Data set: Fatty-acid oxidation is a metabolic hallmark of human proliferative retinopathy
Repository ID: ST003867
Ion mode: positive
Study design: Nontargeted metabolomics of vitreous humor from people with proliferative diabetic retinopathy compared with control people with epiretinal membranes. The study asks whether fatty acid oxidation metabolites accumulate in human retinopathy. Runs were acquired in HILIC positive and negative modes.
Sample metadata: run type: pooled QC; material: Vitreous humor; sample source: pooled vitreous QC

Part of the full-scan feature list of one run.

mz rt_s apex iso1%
74.096 414 1.1e7 -
182.081 414 5.6e6 9
226.045 414 2.5e6 9
165.055 414 2.0e6 9
74.096 416 1.1e7 -
101.071 418 2.0e6 -
74.096 418 1.2e7 0
74.096 419 1.2e7 0
101.071 419 2.0e6 -
74.096 421 1.2e7 -
132.102 422 1.6e6 -
74.096 423 1.1e7 -
86.096 423 9.2e6 -
132.102 424 1.5e7 0
74.096 424 1.2e7 -
86.096 424 8.5e6 6
132.102 425 1.9e7 0
176.066 425 4.5e6 6
74.096 426 1.1e7 -
74.096 428 1.2e7 -
150.058 429 3.0e6 5
192.160 430 8.4e6 0
172.133 431 2.6e6 8
74.096 432 1.4e7 -
176.066 432 2.5e6 6
74.096 433 2.0e7 0
132.102 433 8.3e6 -
86.096 434 4.4e6 -
74.096 434 2.1e7 0
74.096 435 2.1e7 -
226.951 438 2.3e7 -
90.977 439 4.5e7 -
130.109 440 3.3e6 4
90.977 441 8.3e7 1
226.951 442 3.1e8 3
158.964 442 1.1e8 2
430.914 442 5.3e7 6
362.926 442 4.9e7 5
498.901 442 2.6e7 7
566.889 442 1.8e7 10
634.876 442 1.3e7 11
294.939 442 1.2e7 4
702.864 442 1.1e7 12
770.851 442 9.8e6 14
130.109 442 3.1e6 -
90.977 442 8.0e7 1
90.977 443 7.1e7 1
90.977 444 5.3e7 -
247.144 444 2.9e6 -
90.977 445 4.0e7 -
74.096 445 6.4e6 -
269.126 445 1.3e7 14
74.096 446 7.1e6 -
88.076 446 2.8e6 -
165.114 446 1.8e6 -
74.096 447 7.7e6 5
88.076 448 5.6e6 4
72.081 448 2.0e6 -
74.096 448 7.2e6 5
198.185 449 2.9e6 -
372.187 449 1.9e6 13
118.086 450 1.6e7 5
72.081 450 1.5e7 4
162.050 450 1.3e7 5
298.025 450 6.0e6 8
80.131 450 5.0e6 -
369.099 450 3.0e6 10
416.213 450 2.9e6 15
118.086 451 1.6e7 5
72.081 451 1.5e7 4
377.149 451 1.9e6 11
170.100 452 4.5e6 4
118.086 452 1.1e7 7
72.081 452 1.1e7 -
80.131 452 6.2e6 4
306.075 452 2.0e6 9
126.136 453 8.2e6 -
72.081 453 8.2e6 -
202.180 453 2.5e6 12
460.239 453 1.8e6 18
74.096 454 6.3e6 -
165.114 454 1.9e6 -
226.952 455 4.8e6 -
74.096 455 6.5e6 -
158.027 457 2.1e6 -
198.185 458 2.9e6 -
74.096 459 6.2e6 -
122.924 460 1.5e7 -
124.923 460 2.3e6 -
122.925 461 3.5e7 1
274.873 461 4.6e6 3
74.096 461 4.2e6 -
190.912 461 1.7e6 3
206.886 462 1.6e7 2
290.847 462 1.1e7 3
195.977 463 3.7e6 5
181.962 464 3.6e6 3
74.096 465 5.1e6 -
158.027 467 2.5e6 -
320.076 467 2.4e6 10
282.120 468 2.7e6 11
74.096 470 5.3e6 -
165.967 470 3.0e6 -
165.967 471 4.3e6 3
90.055 471 3.1e6 3
149.993 471 1.6e6 3
90.055 472 3.1e6 3
120.102 474 2.7e6 4
158.027 474 2.6e6 -
246.170 475 4.0e6 14
74.096 476 5.8e6 -
74.096 477 5.5e6 -
191.040 482 2.6e6 -
169.058 482 2.1e6 -
158.027 482 2.6e6 -
130.050 483 3.0e7 0
198.185 483 3.2e6 -
185.032 483 1.6e7 -
543.117 483 2.3e6 -
101.071 483 1.7e6 -
152.032 485 1.2e7 5
191.040 485 8.6e6 6
207.014 485 4.2e6 -
134.118 485 2.3e6 6
375.066 485 1.6e6 12
130.050 485 8.4e7 0
169.058 485 6.5e7 0
185.032 485 2.5e7 5
151.048 485 1.6e7 5
84.044 485 4.9e6 3
131.053 485 4.8e6 2
148.080 485 4.6e6 2
167.022 485 2.8e6 6
130.050 486 8.5e7 4
359.092 486 3.7e6 -
170.062 486 3.5e6 2
198.185 486 2.9e6 -
147.076 486 8.1e7 0
74.096 486 4.6e6 -
74.096 488 4.6e6 -
232.154 488 2.7e6 -
527.143 488 5.0e6 15
116.071 488 2.3e6 -
158.027 489 2.6e6 -
232.154 490 6.0e6 11
74.096 490 4.3e6 -
116.071 490 2.2e7 0
70.065 490 3.5e6 4
116.071 491 2.7e7 0
116.071 491 3.1e7 0
116.071 492 2.5e7 7
76.076 492 2.2e7 4
158.027 492 2.6e6 -
76.076 493 2.5e7 3
74.096 493 4.8e6 -
151.144 493 2.3e6 5
76.076 494 2.5e7 3
158.027 497 2.7e6 -
203.139 497 1.9e6 8
230.096 497 2.4e6 9
171.149 498 1.9e6 -
74.096 499 4.5e6 -
186.113 499 1.7e6 9
132.077 499 5.0e6 -
136.048 500 2.6e6 -
132.077 501 5.8e7 -
154.059 501 6.8e6 -
124.087 501 6.5e6 6
132.077 502 1.6e8 0
247.167 502 2.1e7 13
90.055 502 2.3e6 3
176.041 502 1.8e6 4
132.077 503 1.6e8 0
154.059 503 2.3e7 4
136.048 503 1.5e7 4
170.033 503 9.3e6 4
133.080 503 7.5e6 1
124.087 503 6.8e6 -
285.128 503 5.3e6 9
133.074 503 1.7e6 5
104.107 504 8.1e7 0
104.107 505 1.1e8 5
104.107 506 8.9e7 8
160.097 507 6.4e6 -
218.139 508 1.5e7 11
182.079 509 3.0e6 7
160.097 509 1.6e7 0
198.053 509 5.1e6 7
160.133 510 9.3e6 3
186.981 510 1.6e6 -
143.959 510 1.7e6 -
139.988 511 3.0e6 -
160.133 512 1.4e7 0
140.996 512 1.8e6 4
184.986 513 5.8e6 5
198.087 513 3.6e6 8
143.959 513 2.1e6 3
139.988 513 2.9e6 4
151.035 515 3.4e6 -
198.185 516 3.2e6 -
158.027 516 2.9e6 -
128.019 517 7.0e6 -
152.036 517 4.4e6 -
112.006 517 1.8e6 -
82.537 518 4.9e6 -
94.045 519 6.6e6 -
111.009 519 4.1e6 7
192.062 519 2.9e6 7
82.014 519 2.0e6 12
110.009 520 3.3e7 14
152.036 520 1.2e7 8
265.016 520 1.1e7 23
242.000 520 7.1e6 3
123.040 520 4.9e6 11
152.038 520 4.7e6 20
169.046 520 3.0e6 5
129.020 520 2.2e6 7
151.035 520 8.9e7 0
128.019 520 1.7e7 3
94.045 520 7.5e6 1
123.040 520 5.2e6 11
74.096 520 4.5e6 -
223.989 520 3.4e6 4
82.014 520 2.3e6 10
110.009 521 3.0e7 15
128.019 522 1.6e7 -
129.066 522 7.6e6 4
130.086 523 2.2e6 6
151.035 524 4.1e7 -
125.986 524 3.0e6 -
84.960 525 2.4e6 -
167.013 526 1.6e7 -
74.096 527 4.3e6 -
84.960 527 7.3e6 2
125.986 528 3.8e7 0
84.960 528 8.3e6 1
74.096 528 4.2e6 -
143.997 528 3.6e6 -
90.526 528 1.8e6 -
204.123 529 1.6e8 0
205.126 529 1.6e7 3
255.944 529 2.9e6 5
214.917 529 2.7e6 3
125.986 530 3.6e7 0
167.013 530 2.1e7 5
84.960 530 7.8e6 1
102.034 530 1.9e6 -
84.960 531 8.1e6 -
125.986 532 3.2e7 -
143.997 534 2.9e6 -
74.096 534 4.1e6 -
198.185 535 3.3e6 -
162.112 535 2.2e6 -
138.055 535 2.1e6 -
118.086 535 1.9e6 -
146.118 535 3.9e6 6
141.066 535 1.9e6 -
125.986 536 2.2e7 -
84.960 537 5.3e6 -
158.027 537 2.8e6 -
171.149 537 2.0e6 -
162.112 538 2.0e8 0
138.055 538 5.0e6 6
141.066 538 4.7e6 6
118.086 538 3.2e6 -
246.171 538 2.6e6 13
162.112 541 2.1e8 0
163.116 541 1.7e7 3
118.086 542 1.0e8 4
74.096 543 4.1e6 -
257.147 543 3.8e6 10
156.042 543 2.6e6 5
118.086 544 1.5e8 0
140.068 544 4.3e6 5
125.986 544 1.2e7 -
118.086 545 1.5e8 6
74.096 545 4.1e6 -
198.185 545 3.2e6 -
84.960 545 1.9e6 -
198.185 547 3.1e6 -
158.027 547 2.9e6 -
125.986 548 6.5e6 -
74.096 549 4.2e6 -
125.986 549 7.2e6 -
74.096 550 4.2e6 -
74.096 552 3.8e6 -
175.119 556 9.0e7 0
176.122 556 5.8e6 2
197.101 556 2.6e6 6
74.096 556 4.2e6 -
198.185 557 3.3e6 -
144.102 557 5.0e6 -
189.135 558 2.1e6 7
74.096 559 4.0e6 -
198.185 559 3.1e6 -
171.149 559 1.9e6 -
145.105 559 6.6e6 -
74.096 560 4.0e6 -
212.103 561 2.0e6 9
318.214 561 1.8e6 13
144.102 561 1.4e8 0
116.071 561 2.4e6 5
145.105 562 1.1e7 3
125.986 563 4.0e6 -
74.096 564 3.8e6 -
147.113 565 2.5e6 -
130.086 565 1.8e6 -
156.077 566 4.7e6 -
147.113 567 2.1e7 -
158.027 567 3.1e6 -
116.071 567 2.5e6 -
133.097 567 1.6e6 5
74.096 568 4.2e6 -
147.113 568 3.9e7 7
156.077 568 8.9e6 -
169.095 568 3.3e6 6
84.081 568 2.7e6 5
131.090 568 1.7e6 3
130.086 569 2.6e7 0
74.096 570 3.8e6 -
178.059 570 1.9e6 6
156.077 571 1.1e7 6
125.986 572 2.7e6 -
156.077 574 7.5e6 -
74.096 574 3.8e6 -
74.096 575 3.8e6 -
158.027 580 2.9e6 -
74.096 581 3.7e6 -
229.155 582 6.2e6 11
74.096 583 3.8e6 -
125.986 583 2.3e6 -
158.027 584 2.7e6 -
161.128 586 2.4e6 -
203.150 588 8.9e6 8
74.096 588 4.0e6 -
125.986 589 2.1e6 -
158.027 590 2.9e6 -
125.986 592 2.1e6 -
158.027 593 2.9e6 -
74.096 595 3.6e6 -
74.096 599 3.6e6 -
170.092 600 2.4e6 -
170.092 602 2.8e6 7
74.096 603 3.6e6 -
74.096 608 3.8e6 -
158.027 608 2.9e6 -
158.027 611 2.9e6 -
74.096 612 3.7e6 -
214.090 618 1.7e7 -
158.027 618 3.1e6 -
74.096 622 3.6e6 -
175.144 624 1.8e6 9
74.096 625 3.8e6 -
198.124 626 2.5e6 9
220.106 626 1.7e6 8
229.155 628 2.8e6 10
125.986 629 1.6e6 -
258.110 630 7.4e6 8
280.092 630 2.0e6 8
104.107 630 2.0e6 5
74.096 631 3.6e6 -
158.027 635 2.7e6 -
74.096 637 3.7e6 -
125.986 637 1.7e6 -
74.096 639 3.6e6 -
158.027 640 3.3e6 -
125.986 644 1.6e6 -
74.096 647 3.4e6 -
74.096 648 3.7e6 -
158.027 652 3.0e6 -
74.096 655 3.4e6 -
158.027 658 3.0e6 -
74.096 660 3.7e6 -
74.096 663 3.5e6 -
158.027 666 2.7e6 -
171.149 668 1.7e6 -
158.027 670 3.2e6 -
74.096 675 3.6e6 -
74.096 679 3.7e6 -
74.096 682 3.5e6 -
189.160 683 5.1e6 10
158.027 684 3.1e6 -
158.027 688 3.4e6 -
74.096 699 3.7e6 -
74.096 702 3.6e6 -
158.027 702 3.2e6 -
74.096 705 3.4e6 -
158.027 709 3.3e6 -
74.096 713 3.3e6 -
74.096 714 3.6e6 -
74.096 716 3.5e6 -
74.096 722 3.3e6 -
74.096 725 3.5e6 -
158.027 725 3.3e6 -
74.096 726 3.5e6 -
74.096 732 3.5e6 -
74.096 734 3.4e6 -
158.027 736 3.5e6 -
74.096 742 3.4e6 -
158.027 742 3.4e6 -
